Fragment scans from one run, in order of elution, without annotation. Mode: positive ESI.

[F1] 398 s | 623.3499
moz=133.083 h=0.44;
moz=148.085 h=0.43;
moz=226.953 h=0.41;
moz=339.127 h=0.38;
moz=351.172 h=0.38;
moz=354.301 h=0.38;
moz=355.035 h=0.42;
moz=358.139 h=0.43;
moz=511.260 h=0.55;
moz=523.659 h=0.39;
moz=566.777 h=0.38;
moz=604.432 h=0.62;
moz=620.422 h=1.00;
moz=621.457 h=0.74

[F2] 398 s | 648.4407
moz=135.088 h=1.00;
moz=165.092 h=0.78;
moz=193.129 h=0.77;
moz=231.175 h=0.71;
moz=270.322 h=0.97;
moz=333.162 h=0.63;
moz=361.257 h=0.71;
moz=408.297 h=0.71;
moz=426.186 h=0.72;
moz=431.159 h=0.65;
moz=493.967 h=0.75;
moz=505.265 h=0.63;
moz=578.291 h=0.65;
moz=581.751 h=0.78

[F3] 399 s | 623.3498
moz=120.988 h=0.63;
moz=133.980 h=0.70;
moz=195.142 h=0.67;
moz=213.076 h=0.74;
moz=271.147 h=0.60;
moz=287.111 h=0.63;
moz=320.670 h=0.63;
moz=368.842 h=0.70;
moz=518.444 h=0.66;
moz=535.769 h=0.63;
moz=558.220 h=0.74;
moz=620.420 h=0.98;
moz=621.360 h=0.69;
moz=621.428 h=1.00

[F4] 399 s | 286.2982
moz=94.962 h=0.81;
moz=150.073 h=0.70;
moz=153.130 h=0.66;
moz=165.115 h=0.63;
moz=174.931 h=0.50;
moz=226.177 h=0.79;
moz=241.114 h=0.51;
moz=244.121 h=0.64;
moz=263.117 h=0.73;
moz=268.297 h=1.00;
moz=276.121 h=0.71;
moz=284.295 h=0.60;
moz=284.334 h=0.67

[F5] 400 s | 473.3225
moz=111.118 h=0.96;
moz=135.000 h=0.94;
moz=143.081 h=0.76;
moz=200.962 h=0.70;
moz=233.061 h=0.88;
moz=265.067 h=0.98;
moz=293.050 h=0.70;
moz=352.669 h=0.86;
moz=388.172 h=0.70;
moz=397.711 h=1.00;
moz=445.782 h=0.92;
moz=470.260 h=0.88;
moz=470.298 h=0.88;
moz=470.782 h=0.76

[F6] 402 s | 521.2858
moz=120.988 h=0.67;
moz=155.033 h=0.74;
moz=228.100 h=0.73;
moz=242.919 h=0.67;
moz=304.195 h=0.81;
moz=315.138 h=0.67;
moz=347.220 h=0.66;
moz=360.218 h=0.71;
moz=386.227 h=0.81;
moz=406.948 h=0.70;
moz=411.186 h=1.00;
moz=455.181 h=0.76;
moz=476.322 h=0.66;
moz=507.315 h=1.00

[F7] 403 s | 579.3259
moz=213.064 h=0.71;
moz=241.102 h=0.71;
moz=255.904 h=0.70;
moz=292.904 h=0.75;
moz=294.937 h=0.75;
moz=309.011 h=0.83;
moz=369.202 h=1.00;
moz=369.722 h=0.81;
moz=376.855 h=0.97;
moz=386.896 h=0.83;
moz=417.298 h=0.84;
moz=533.988 h=0.83;
moz=576.382 h=0.71;
moz=576.420 h=0.95

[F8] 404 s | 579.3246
moz=115.065 h=0.70;
moz=169.052 h=1.00;
moz=241.108 h=0.62;
moz=243.117 h=0.56;
moz=301.204 h=0.56;
moz=308.018 h=0.69;
moz=345.176 h=0.75;
moz=413.797 h=0.57;
moz=446.311 h=0.62;
moz=447.287 h=0.85;
moz=507.286 h=0.56;
moz=513.125 h=0.62;
moz=549.430 h=0.57;
moz=577.349 h=0.57

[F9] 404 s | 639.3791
moz=181.048 h=0.64;
moz=336.071 h=0.64;
moz=360.218 h=0.60;
moz=415.248 h=0.55;
moz=488.714 h=0.61;
moz=519.265 h=0.96;
moz=538.255 h=0.60;
moz=553.908 h=0.58;
moz=562.390 h=0.61;
moz=564.189 h=0.63;
moz=575.238 h=0.70;
moz=576.255 h=0.60;
moz=616.242 h=1.00;
moz=627.263 h=0.76

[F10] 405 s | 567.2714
moz=421.235 h=0.13;
moz=422.242 h=0.07;
moz=435.257 h=0.03;
moz=465.230 h=0.04;
moz=476.261 h=0.05;
moz=479.247 h=0.11;
moz=480.245 h=0.04;
moz=493.256 h=0.04;
moz=494.269 h=0.21;
moz=495.270 h=0.13;
moz=496.270 h=0.03;
moz=538.250 h=0.05;
moz=565.279 h=0.04;
moz=565.370 h=1.00

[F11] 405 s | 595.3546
moz=150.058 h=0.49;
moz=155.100 h=0.51;
moz=158.970 h=0.53;
moz=271.105 h=0.51;
moz=271.154 h=0.51;
moz=356.917 h=0.57;
moz=385.179 h=0.51;
moz=401.255 h=0.64;
moz=492.267 h=0.60;
moz=493.256 h=1.00;
moz=494.252 h=0.55;
moz=551.349 h=0.58;
moz=565.263 h=0.74;
moz=592.352 h=0.96

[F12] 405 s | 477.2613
moz=135.109 h=1.00;
moz=155.030 h=0.82;
moz=209.036 h=0.93;
moz=209.120 h=0.91;
moz=268.099 h=0.73;
moz=271.108 h=0.73;
moz=356.191 h=0.93;
moz=366.174 h=0.96;
moz=389.177 h=0.71;
moz=441.703 h=0.69;
moz=443.830 h=0.69;
moz=445.967 h=0.80;
moz=475.234 h=0.76;
moz=475.286 h=0.84

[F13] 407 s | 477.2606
moz=155.038 h=0.68;
moz=158.965 h=0.77;
moz=257.099 h=0.68;
moz=341.038 h=0.80;
moz=355.145 h=1.00;
moz=363.140 h=0.68;
moz=365.150 h=0.94;
moz=397.735 h=0.91;
moz=411.243 h=0.67;
moz=415.272 h=0.71;
moz=432.281 h=0.77;
moz=459.281 h=0.77;
moz=463.304 h=0.82;
moz=475.237 h=0.82

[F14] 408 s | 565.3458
moz=135.001 h=0.57;
moz=173.004 h=0.65;
moz=199.091 h=0.86;
moz=226.951 h=0.90;
moz=383.852 h=0.62;
moz=421.265 h=0.69;
moz=454.310 h=0.74;
moz=466.265 h=0.57;
moz=479.252 h=0.63;
moz=494.271 h=1.00;
moz=505.168 h=0.58;
moz=538.251 h=0.64;
moz=547.888 h=0.59;
moz=562.406 h=0.69

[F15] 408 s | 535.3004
moz=98.953 h=0.71;
moz=127.040 h=0.97;
moz=166.091 h=0.73;
moz=188.066 h=0.73;
moz=192.080 h=1.00;
moz=259.149 h=0.73;
moz=265.333 h=0.74;
moz=266.287 h=0.71;
moz=330.911 h=0.73;
moz=445.236 h=0.71;
moz=447.218 h=0.71;
moz=477.369 h=0.84;
moz=520.363 h=0.89;
moz=521.263 h=0.98

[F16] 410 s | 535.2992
moz=154.063 h=0.84;
moz=157.051 h=0.87;
moz=184.073 h=0.76;
moz=197.085 h=0.87;
moz=202.216 h=0.83;
moz=274.108 h=0.90;
moz=285.128 h=0.92;
moz=301.125 h=0.84;
moz=353.051 h=0.78;
moz=437.236 h=0.89;
moz=441.243 h=0.84;
moz=463.025 h=1.00;
moz=463.287 h=0.98;
moz=507.277 h=0.75

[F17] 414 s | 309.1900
moz=135.114 h=0.89;
moz=149.019 h=0.74;
moz=173.046 h=0.87;
moz=175.147 h=0.82;
moz=221.156 h=0.76;
moz=234.233 h=0.85;
moz=247.127 h=1.00;
moz=252.000 h=0.87;
moz=274.062 h=0.77;
moz=276.704 h=0.84;
moz=277.095 h=0.79;
moz=293.128 h=0.95;
moz=299.190 h=0.87;
moz=307.221 h=0.85

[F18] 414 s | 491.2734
moz=229.099 h=0.62;
moz=261.071 h=0.63;
moz=295.070 h=0.63;
moz=303.980 h=0.66;
moz=345.857 h=0.66;
moz=367.369 h=0.66;
moz=379.176 h=0.69;
moz=384.699 h=0.75;
moz=410.202 h=0.75;
moz=426.207 h=0.83;
moz=436.096 h=0.65;
moz=447.384 h=0.70;
moz=489.335 h=1.00;
moz=489.428 h=0.69

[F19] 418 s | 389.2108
moz=84.877 h=0.88;
moz=120.003 h=0.73;
moz=133.090 h=0.71;
moz=150.029 h=0.96;
moz=152.958 h=0.76;
moz=187.030 h=0.78;
moz=202.961 h=1.00;
moz=210.088 h=0.69;
moz=292.192 h=0.73;
moz=309.207 h=0.82;
moz=319.179 h=0.96;
moz=349.173 h=0.69;
moz=350.882 h=0.71;
moz=387.252 h=0.82

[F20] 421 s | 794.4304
moz=308.149 h=0.13;
moz=363.309 h=0.11;
moz=380.165 h=0.39;
moz=438.279 h=0.12;
moz=544.363 h=0.13;
moz=545.367 h=0.11;
moz=547.776 h=0.10;
moz=562.367 h=0.24;
moz=563.382 h=0.12;
moz=616.379 h=0.12;
moz=634.395 h=1.00;
moz=635.393 h=0.50;
moz=722.434 h=0.13;
moz=724.441 h=0.11

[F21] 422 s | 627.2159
moz=219.146 h=0.47;
moz=346.146 h=0.36;
moz=381.299 h=0.38;
moz=424.233 h=0.48;
moz=454.185 h=0.36;
moz=477.231 h=0.34;
moz=493.178 h=0.44;
moz=494.192 h=0.45;
moz=505.212 h=0.66;
moz=511.198 h=0.73;
moz=523.231 h=0.85;
moz=540.232 h=0.91;
moz=567.235 h=0.38;
moz=625.261 h=1.00

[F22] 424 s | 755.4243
moz=161.022 h=0.58;
moz=191.108 h=0.65;
moz=304.168 h=0.58;
moz=323.159 h=0.60;
moz=338.839 h=0.61;
moz=378.859 h=0.66;
moz=412.245 h=0.55;
moz=431.235 h=0.65;
moz=441.265 h=0.57;
moz=594.402 h=1.00;
moz=647.754 h=0.57;
moz=670.350 h=0.65;
moz=679.687 h=0.61;
moz=717.263 h=0.57

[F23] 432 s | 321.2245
moz=188.123 h=0.44;
moz=189.080 h=0.45;
moz=213.076 h=0.51;
moz=236.095 h=0.66;
moz=252.110 h=0.59;
moz=256.864 h=0.41;
moz=259.941 h=0.49;
moz=261.130 h=0.43;
moz=273.144 h=0.38;
moz=273.182 h=1.00;
moz=274.105 h=0.67;
moz=279.226 h=0.42;
moz=319.135 h=0.66;
moz=319.194 h=0.44

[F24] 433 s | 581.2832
moz=176.120 h=0.52;
moz=303.911 h=0.47;
moz=353.172 h=0.47;
moz=398.153 h=0.50;
moz=407.218 h=0.49;
moz=421.237 h=1.00;
moz=422.242 h=0.69;
moz=423.235 h=0.68;
moz=424.357 h=0.46;
moz=494.265 h=0.87;
moz=495.270 h=0.63;
moz=578.389 h=0.49;
moz=579.353 h=0.94;
moz=579.387 h=0.47

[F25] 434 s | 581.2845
moz=407.219 h=0.20;
moz=421.237 h=0.60;
moz=422.242 h=0.43;
moz=465.229 h=0.15;
moz=475.244 h=0.15;
moz=477.253 h=0.15;
moz=493.258 h=0.40;
moz=494.267 h=0.79;
moz=495.265 h=0.34;
moz=507.272 h=0.17;
moz=553.279 h=1.00;
moz=554.280 h=0.29;
moz=563.517 h=0.15;
moz=579.347 h=0.38

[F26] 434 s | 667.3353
moz=125.099 h=0.78;
moz=139.110 h=0.66;
moz=363.941 h=0.68;
moz=389.221 h=0.68;
moz=411.159 h=0.66;
moz=424.886 h=0.68;
moz=462.890 h=0.66;
moz=493.262 h=1.00;
moz=548.355 h=0.72;
moz=570.291 h=0.72;
moz=607.349 h=0.81;
moz=625.337 h=0.71;
moz=626.422 h=0.71;
moz=650.330 h=0.78

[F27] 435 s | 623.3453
moz=218.151 h=0.68;
moz=271.115 h=0.67;
moz=284.122 h=0.82;
moz=297.211 h=0.74;
moz=331.201 h=0.79;
moz=445.195 h=0.76;
moz=452.218 h=0.68;
moz=474.266 h=0.76;
moz=486.817 h=0.77;
moz=547.800 h=0.71;
moz=561.242 h=1.00;
moz=577.360 h=0.68;
moz=604.438 h=0.89;
moz=620.434 h=0.76

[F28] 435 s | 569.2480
moz=171.065 h=0.35;
moz=273.179 h=0.33;
moz=343.220 h=0.37;
moz=362.930 h=0.49;
moz=395.222 h=0.40;
moz=423.217 h=0.45;
moz=453.222 h=0.53;
moz=478.258 h=0.33;
moz=481.235 h=0.71;
moz=496.245 h=1.00;
moz=509.266 h=0.34;
moz=510.277 h=0.51;
moz=541.278 h=0.73;
moz=567.351 h=0.59

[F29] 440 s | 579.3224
moz=103.055 h=0.48;
moz=139.038 h=0.39;
moz=155.068 h=0.48;
moz=279.279 h=0.42;
moz=288.924 h=0.41;
moz=315.142 h=0.45;
moz=391.088 h=0.40;
moz=422.342 h=0.46;
moz=548.830 h=0.43;
moz=562.522 h=0.92;
moz=563.526 h=1.00;
moz=572.883 h=0.40;
moz=577.312 h=0.40;
moz=577.397 h=0.77

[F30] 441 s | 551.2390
moz=171.063 h=0.42;
moz=250.055 h=0.42;
moz=271.230 h=0.43;
moz=295.156 h=0.45;
moz=449.196 h=0.42;
moz=450.211 h=0.62;
moz=450.250 h=0.42;
moz=461.232 h=0.55;
moz=462.230 h=0.97;
moz=463.214 h=0.83;
moz=493.544 h=0.43;
moz=523.277 h=0.57;
moz=549.260 h=0.44;
moz=549.344 h=1.00

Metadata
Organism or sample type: Cyanobacteria
Mass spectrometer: maXis
Preparation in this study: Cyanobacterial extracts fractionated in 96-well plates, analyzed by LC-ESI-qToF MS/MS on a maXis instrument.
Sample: method: LC-ESI-qToF MS/MS, maXis
Title: Cyanobacteria
Accession: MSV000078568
